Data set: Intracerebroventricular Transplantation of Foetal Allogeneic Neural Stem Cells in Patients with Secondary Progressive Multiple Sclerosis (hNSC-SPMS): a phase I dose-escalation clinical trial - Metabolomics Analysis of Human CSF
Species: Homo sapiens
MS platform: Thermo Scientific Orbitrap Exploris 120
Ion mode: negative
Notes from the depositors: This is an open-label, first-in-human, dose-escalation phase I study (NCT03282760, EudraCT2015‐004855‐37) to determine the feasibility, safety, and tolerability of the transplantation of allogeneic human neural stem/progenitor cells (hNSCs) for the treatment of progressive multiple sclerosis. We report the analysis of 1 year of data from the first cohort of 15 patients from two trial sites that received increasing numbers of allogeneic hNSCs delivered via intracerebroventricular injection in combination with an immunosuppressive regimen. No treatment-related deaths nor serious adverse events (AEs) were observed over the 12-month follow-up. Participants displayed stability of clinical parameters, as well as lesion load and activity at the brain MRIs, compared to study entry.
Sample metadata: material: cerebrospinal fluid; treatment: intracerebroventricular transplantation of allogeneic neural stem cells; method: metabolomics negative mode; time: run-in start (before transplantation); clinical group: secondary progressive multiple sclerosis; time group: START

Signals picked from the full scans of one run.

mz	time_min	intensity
525.059	2.45	2.3e5
112.988	2.46	7.3e5
423.306	2.46	2.3e5
160.038	2.46	1.4e5
407.257	2.46	1.3e6
821.116	2.46	2.6e5
861.089	2.46	1.4e5
731.067	2.46	1.0e6
607.443	2.46	8.3e5
733.064	2.46	6.5e5
281.173	2.46	5.4e5
857.093	2.46	4.8e5
673.563	2.46	3.8e5
441.263	2.46	2.8e5
150.013	2.46	2.7e5
633.057	2.46	2.6e5
888.624	2.46	2.5e5
884.112	2.46	1.8e5
583.029	2.46	1.1e5
673.097	2.46	1.1e5
127.897	2.46	9.4e4
653.459	2.46	8.0e4
84.951	2.46	7.9e4
299.259	2.47	4.5e5
112.955	2.47	2.2e5
225.032	2.47	1.3e5
156.945	2.47	1.1e5
957.152	2.47	8.5e4
279.164	2.47	9.9e4
881.084	2.47	9.2e4
179.035	2.47	7.8e4
433.103	2.48	1.1e6
785.053	2.48	2.8e5
427.067	2.48	6.3e5
659.027	2.48	5.2e5
316.057	2.48	4.4e5
561.036	2.48	3.8e5
317.055	2.48	2.9e5
560.039	2.48	2.9e5
586.058	2.48	2.3e5
896.154	2.48	1.7e5
467.123	2.48	1.3e5
419.151	2.48	9.1e4
509.010	2.48	8.4e4
372.066	2.48	8.3e4
958.150	2.48	7.5e4
588.055	2.48	6.5e4
812.072	2.48	6.4e4
450.093	2.49	7.1e5
375.025	2.49	3.8e5
357.068	2.49	2.7e5
306.201	2.49	2.6e5
775.201	2.49	2.0e5
930.133	2.49	1.9e5
589.336	2.49	1.7e5
171.139	2.49	1.1e5
340.203	2.49	1.1e5
261.985	2.49	1.1e5
882.084	2.49	8.1e4
418.325	2.49	7.5e4
381.260	2.49	7.3e4
618.485	2.49	7.2e4
403.325	2.49	7.0e4
403.270	2.49	6.9e4
536.381	2.49	2.9e5
463.113	2.49	2.1e5
269.212	2.49	1.9e5
116.972	2.49	1.9e5
256.236	2.49	1.5e5
945.182	2.49	1.1e5
147.947	2.49	9.8e4
135.043	2.49	9.5e4
271.228	2.50	3.3e5
161.914	2.50	1.3e5
391.289	2.50	1.1e5
956.151	2.50	8.9e4
367.270	2.50	6.9e4
306.197	2.50	2.1e5
93.021	2.50	1.6e5
171.103	2.50	1.1e5
351.052	2.50	1.1e5
649.052	2.50	8.9e4
594.123	2.50	7.1e4
559.039	2.50	7.6e5
493.070	2.50	6.0e5
510.060	2.50	4.7e5
524.062	2.50	4.0e5
487.034	2.50	3.7e5
451.057	2.50	1.8e5
672.149	2.50	1.7e5
932.132	2.50	1.4e5
377.290	2.50	1.2e5
142.020	2.50	1.2e5
943.184	2.50	1.2e5
277.184	2.50	1.0e5
819.137	2.50	7.3e4
569.329	2.50	7.1e4
526.060	2.50	6.4e4
645.130	2.51	9.7e5
357.014	2.51	7.9e5
136.863	2.51	3.9e5
277.130	2.51	3.0e5
579.125	2.51	2.5e5
725.105	2.51	1.8e5
613.076	2.51	1.4e5
724.108	2.51	1.2e5
513.088	2.51	1.1e5
673.079	2.51	8.4e4
411.170	2.51	8.0e4
353.200	2.51	7.5e4
117.056	2.51	6.2e4
263.202	2.51	7.8e5
259.119	2.51	4.0e5
392.309	2.51	3.5e5
226.007	2.51	3.1e5
593.497	2.51	2.5e5
525.201	2.51	2.4e5
385.146	2.51	2.0e5
537.114	2.51	1.3e5
732.116	2.51	9.5e4
709.056	2.51	8.4e4
393.296	2.51	8.3e4
806.105	2.51	7.8e4
555.481	2.52	7.9e5
633.058	2.52	3.5e5
573.091	2.52	2.7e5
633.459	2.52	2.4e5
307.189	2.52	2.0e5
299.202	2.52	1.7e5
699.579	2.52	1.3e5
531.391	2.52	1.0e5
601.110	2.52	8.5e4
946.183	2.52	7.8e4
138.860	2.52	7.7e4
133.992	2.52	7.4e4
590.339	2.52	6.5e4
95.952	2.52	6.4e4
157.087	2.52	6.3e4
341.174	2.52	1.2e6
597.081	2.52	5.4e5
669.120	2.52	3.3e5
129.056	2.52	1.3e5
393.105	2.52	1.3e5
809.043	2.52	1.2e5
126.936	2.52	9.4e4
442.266	2.52	7.1e4
255.233	2.53	6.9e5
417.341	2.53	6.5e5
307.194	2.53	2.0e5
677.549	2.53	1.8e5
705.097	2.53	1.8e5
329.288	2.53	1.5e5
426.188	2.53	1.4e5
600.110	2.53	1.3e5
535.413	2.53	1.3e5
118.016	2.53	1.2e5
281.249	2.53	1.1e5
469.293	2.53	1.0e5
520.394	2.53	9.9e4
679.546	2.53	8.6e4
571.112	2.53	8.5e4
407.157	2.53	8.3e4
729.141	2.53	7.4e4
966.195	2.53	6.2e4
149.061	2.53	1.1e5
277.033	2.53	7.7e4
347.244	2.54	7.7e5
595.102	2.54	2.4e5
716.996	2.54	1.5e5
471.264	2.54	1.2e5
146.035	2.54	1.0e5
405.286	2.54	8.1e4
557.060	2.54	1.2e6
659.081	2.54	8.3e5
662.056	2.54	7.2e5
567.088	2.54	6.4e5
602.089	2.54	6.0e5
761.328	2.54	2.5e5
452.040	2.54	1.3e5
657.029	2.54	9.7e4
227.202	2.54	9.4e4
965.195	2.54	8.1e4
403.325	2.54	6.5e4
213.186	2.55	1.2e6
315.058	2.55	4.1e5
659.027	2.55	3.6e5
543.482	2.55	3.6e5
575.175	2.55	2.6e5
561.054	2.55	1.5e5
157.123	2.55	1.2e5
551.130	2.55	1.0e5
295.189	2.55	9.7e4
66.010	2.55	9.4e4
669.299	2.55	8.8e4
80.002	2.55	7.2e4
134.047	2.55	7.0e4
510.060	2.55	8.1e5
65.015	2.55	5.5e5
487.034	2.55	4.1e5
650.089	2.55	3.5e5
652.086	2.55	2.0e5
451.057	2.55	1.9e5
147.959	2.55	1.6e5
653.086	2.55	1.4e5
115.040	2.55	9.2e4
156.912	2.55	7.4e4
226.007	2.55	2.8e5
676.108	2.55	2.8e5
785.054	2.55	2.7e5
462.116	2.55	1.1e5
118.970	2.55	6.9e4
93.021	2.56	1.4e5
553.109	2.56	9.4e5
377.004	2.56	6.1e5
671.045	2.56	4.3e5
725.087	2.57	1.2e6
727.084	2.57	1.0e6
451.040	2.57	4.4e5
127.001	2.57	3.9e5
465.308	2.57	3.7e5
593.373	2.57	3.6e5
226.062	2.57	1.2e6
227.022	2.57	1.1e6
91.021	2.57	1.1e6
155.002	2.57	8.6e5
321.063	2.57	7.9e5
300.026	2.57	7.4e5
285.065	2.57	6.6e5
74.990	2.57	6.3e5
74.991	2.57	6.1e5
299.099	2.57	5.7e5
533.352	2.57	4.8e5
242.038	2.57	4.1e5
369.141	2.57	3.5e5
301.023	2.57	3.4e5
613.559	2.57	3.2e5
101.024	2.57	3.0e5
874.162	2.57	2.9e5
433.066	2.57	2.9e5
309.174	2.57	2.1e5
339.200	2.58	6.7e5
275.054	2.58	3.8e5
535.404	2.58	3.1e5
932.131	2.58	2.7e5
112.999	2.58	2.0e5
454.273	2.58	1.8e5
869.166	2.58	1.2e6
99.926	2.58	2.4e5
956.150	2.58	2.1e5
527.253	2.58	1.6e5
676.108	2.59	6.0e5
297.244	2.59	4.9e5
595.102	2.59	3.6e5
167.039	2.59	1.2e6
587.339	2.59	6.5e5
896.185	2.59	5.3e5
470.261	2.59	3.8e5
519.391	2.59	3.2e5
596.102	2.59	2.6e5
446.242	2.59	1.8e5
585.529	2.59	1.8e5
721.147	2.59	1.7e5
467.232	2.59	1.6e5
135.971	2.59	1.5e5
944.186	2.59	1.2e5
160.038	2.59	1.1e5
474.389	2.59	9.0e4
441.263	2.59	2.5e5
525.201	2.59	2.1e5
375.042	2.59	1.9e5
720.149	2.59	1.8e5
306.201	2.59	1.5e5
377.290	2.59	1.3e5
534.355	2.59	1.1e5
173.046	2.59	6.6e4
646.131	2.60	9.3e4
670.176	2.60	8.9e4
166.994	2.60	2.9e5
519.104	2.60	2.8e5
93.021	2.60	1.5e5
343.171	2.60	1.4e5
110.976	2.60	1.0e5
557.060	2.60	9.6e4
954.177	2.60	8.8e4
426.071	2.60	8.7e4
513.088	2.61	7.5e5
537.132	2.61	4.4e5
655.422	2.61	4.1e5
387.061	2.61	3.8e5
929.133	2.61	3.5e5
477.111	2.61	2.9e5
659.027	2.61	2.7e5
538.133	2.61	2.5e5
540.107	2.61	2.1e5
785.054	2.61	1.7e5
787.051	2.61	1.5e5
349.055	2.61	1.4e5
169.834	2.61	1.1e5
647.110	2.61	1.1e6
573.091	2.61	1.1e6
357.014	2.61	5.2e5
674.128	2.61	4.0e5
600.110	2.61	3.4e5
167.020	2.61	3.3e5
933.129	2.61	1.5e5
577.085	2.61	1.3e5
389.077	2.62	7.6e5
298.046	2.62	4.5e5
803.107	2.62	4.3e5
524.080	2.62	2.8e5
315.058	2.62	2.7e5
507.085	2.62	2.1e5
581.104	2.62	2.0e5
377.004	2.62	1.6e5
894.157	2.62	8.3e5
616.105	2.62	7.4e5
553.109	2.62	3.1e5
277.217	2.62	1.6e5
806.106	2.62	1.1e5
357.050	2.62	8.2e4
750.131	2.62	7.8e4
65.015	2.63	1.1e6
676.108	2.63	5.2e5
391.019	2.63	5.1e5
449.044	2.63	4.4e5
595.102	2.63	3.3e5
653.083	2.63	2.5e5
467.123	2.63	1.7e5
671.045	2.63	9.9e4
535.099	2.63	9.9e4
318.980	2.63	8.5e4
725.087	2.63	1.1e6
804.107	2.63	3.0e5
752.106	2.63	2.6e5
649.053	2.63	2.5e5
505.052	2.63	1.1e5
509.065	2.63	9.8e4
545.062	2.63	8.1e4
146.035	2.63	7.5e4
671.268	2.64	4.6e5
753.227	2.64	2.9e5
613.076	2.64	2.3e5
681.297	2.64	2.2e5
698.287	2.64	2.0e5
651.050	2.64	1.8e5
786.145	2.64	6.5e4
931.131	2.64	3.7e5
537.114	2.64	1.2e5
392.317	2.64	1.2e5
865.072	2.64	7.4e4
793.142	2.64	7.3e4
789.145	2.64	5.4e5
569.497	2.64	2.5e5
321.205	2.64	1.2e5
647.110	2.65	1.1e6
895.155	2.65	6.5e5
80.917	2.65	5.0e5
674.129	2.65	4.6e5
861.075	2.65	3.3e5
315.058	2.65	3.2e5
298.051	2.65	1.3e5
657.139	2.65	1.2e5
650.053	2.65	9.4e4
957.152	2.65	1.0e5
820.137	2.65	9.4e4
387.275	2.65	8.5e4
275.036	2.65	8.1e4
579.070	2.65	7.8e4
893.156	2.66	1.1e6
537.132	2.66	8.9e5
752.106	2.66	4.2e5
729.083	2.66	4.1e5
810.131	2.66	2.3e5
897.153	2.66	2.0e5
792.143	2.66	1.4e5
864.073	2.66	1.1e5
598.082	2.66	9.2e4
157.087	2.66	8.9e4
807.046	2.66	8.3e4
634.058	2.66	8.2e4
375.275	2.66	6.7e5
513.088	2.66	5.0e5
136.863	2.66	3.6e5
135.895	2.66	8.1e4
477.111	2.67	2.1e5
447.082	2.67	1.2e5
279.164	2.67	9.9e4
118.927	2.67	1.4e6
789.035	2.67	3.5e5
753.104	2.67	3.0e5
463.328	2.67	2.7e5
129.056	2.67	1.9e5
581.050	2.67	1.3e5
657.048	2.67	1.1e5
117.019	2.67	9.8e4
299.081	2.68	7.6e5
659.027	2.68	7.4e5
521.137	2.68	5.6e5
116.972	2.68	5.4e5
593.177	2.68	4.0e5
